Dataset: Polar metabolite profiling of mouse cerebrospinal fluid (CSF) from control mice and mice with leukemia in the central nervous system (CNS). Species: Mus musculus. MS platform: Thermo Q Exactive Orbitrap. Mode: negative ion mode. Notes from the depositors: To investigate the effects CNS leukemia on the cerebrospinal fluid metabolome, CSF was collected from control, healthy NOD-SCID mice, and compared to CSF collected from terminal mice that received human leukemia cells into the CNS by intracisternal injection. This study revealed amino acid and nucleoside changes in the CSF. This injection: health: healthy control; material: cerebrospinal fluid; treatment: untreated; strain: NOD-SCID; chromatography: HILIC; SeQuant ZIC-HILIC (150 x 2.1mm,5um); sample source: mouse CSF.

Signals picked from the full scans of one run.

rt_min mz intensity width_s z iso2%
3.38 381.970 1.1e7 23 - -
3.38 94.981 7.1e6 11 - -
3.41 135.030 2.0e7 6 - -
3.44 89.024 1.0e7 10 - -
3.44 117.019 9.6e6 14 - -
3.44 161.009 6.4e6 13 - -
3.46 178.992 1.6e8 21 - -
3.49 166.999 7.7e6 21 - -
3.54 410.961 1.7e7 14 1 11
3.54 124.991 1.3e7 14 - -
3.54 126.968 8.2e6 11 - -
3.59 365.975 1.3e7 27 - -
3.67 338.958 1.7e7 38 1 -
3.69 520.964 1.4e7 16 1 -
3.70 101.024 9.3e6 5 - -
3.72 426.938 4.3e8 38 1 13
3.73 292.965 2.1e7 44 - -
3.73 111.009 1.2e7 6 - -
3.75 185.964 6.0e6 57 - -
3.78 130.023 1.1e7 13 - -
3.78 186.957 8.5e6 51 - -
3.81 129.019 1.9e8 13 - -
3.81 101.024 2.4e7 10 1 -
3.81 73.029 7.3e6 13 - -
3.83 111.009 2.6e7 10 - -
3.83 99.009 2.2e7 8 - -
3.83 228.951 2.0e7 43 - -
3.86 154.963 3.6e7 62 - -
3.86 822.913 1.3e7 49 - -
3.88 184.961 8.3e7 60 - -
3.88 153.992 6.8e6 13 - -
3.91 110.991 2.7e7 17 - -
3.91 126.968 1.3e7 57 - -
3.91 139.989 9.9e6 10 - -
3.94 117.019 1.3e7 13 - -
3.99 382.948 8.9e6 49 - -
4.02 139.989 1.2e7 6 - -
4.15 139.989 1.8e7 8 - -
4.15 229.959 9.0e6 84 - -
4.15 153.992 8.7e6 25 - -
4.20 122.991 5.3e7 6 - -
4.23 107.991 1.8e7 113 - -
4.23 140.982 1.6e7 22 - -
4.23 151.981 6.9e6 32 - -
4.25 154.985 1.0e7 38 - -
4.25 153.992 9.7e6 24 - -
4.28 110.991 4.3e7 22 - -
4.28 139.989 2.1e7 8 - -
4.36 122.991 6.3e7 16 1 -
4.36 153.992 9.7e6 10 - -
4.39 139.989 2.1e7 6 - -
4.41 110.991 4.3e7 11 - -
4.49 153.992 1.1e7 22 - -
4.49 153.992 1.1e7 14 - -
4.54 110.991 5.0e7 11 - -
4.54 211.025 8.4e6 13 - -
4.57 154.985 1.1e7 38 - -
4.65 124.994 1.2e7 124 - -
4.65 244.973 8.2e6 21 - -
4.65 135.986 6.7e6 76 - -
4.68 229.987 3.0e8 109 - -
4.68 152.989 2.3e8 122 - -
4.68 231.990 3.0e7 104 - -
4.68 260.987 3.0e7 99 - -
4.68 231.982 2.7e7 104 - -
4.68 140.982 2.0e7 89 - -
4.68 227.005 1.8e7 101 - -
4.73 216.979 6.9e6 103 - -
4.76 197.987 1.9e8 116 - -
4.76 170.995 1.3e7 108 - -
4.78 196.979 1.0e8 84 - -
4.78 174.984 1.4e7 32 2 -
4.78 277.975 7.1e6 89 - -
4.81 197.481 1.5e7 24 - -
4.81 151.981 8.1e6 76 - -
4.83 139.989 2.5e7 17 - -
4.83 153.993 1.1e7 19 - -
4.83 204.979 7.8e6 63 - -
4.86 258.985 4.0e8 109 - -
4.86 275.979 6.3e7 111 - -
4.86 260.981 3.7e7 106 - -
4.86 200.018 2.6e7 109 - -
4.86 257.996 1.9e7 107 - -
4.86 301.011 1.0e7 95 - -
4.86 257.963 8.0e6 87 - -
4.86 101.024 6.5e6 22 - -
4.88 350.976 3.5e8 111 - -
4.89 257.982 2.9e9 111 - -
4.89 138.986 3.9e8 63 - -
4.89 259.977 2.6e8 111 - -
4.89 273.976 6.1e7 106 - -
4.89 303.975 4.8e7 111 - -
4.89 352.971 3.7e7 107 - -
4.89 242.982 1.8e7 104 - -
4.89 213.992 1.8e7 106 - -
4.89 197.977 1.0e7 38 - -
4.89 230.981 9.4e6 25 - -
4.89 215.995 6.6e6 101 - -
4.91 257.869 5.9e6 4 - -
4.94 153.992 8.9e6 19 - -
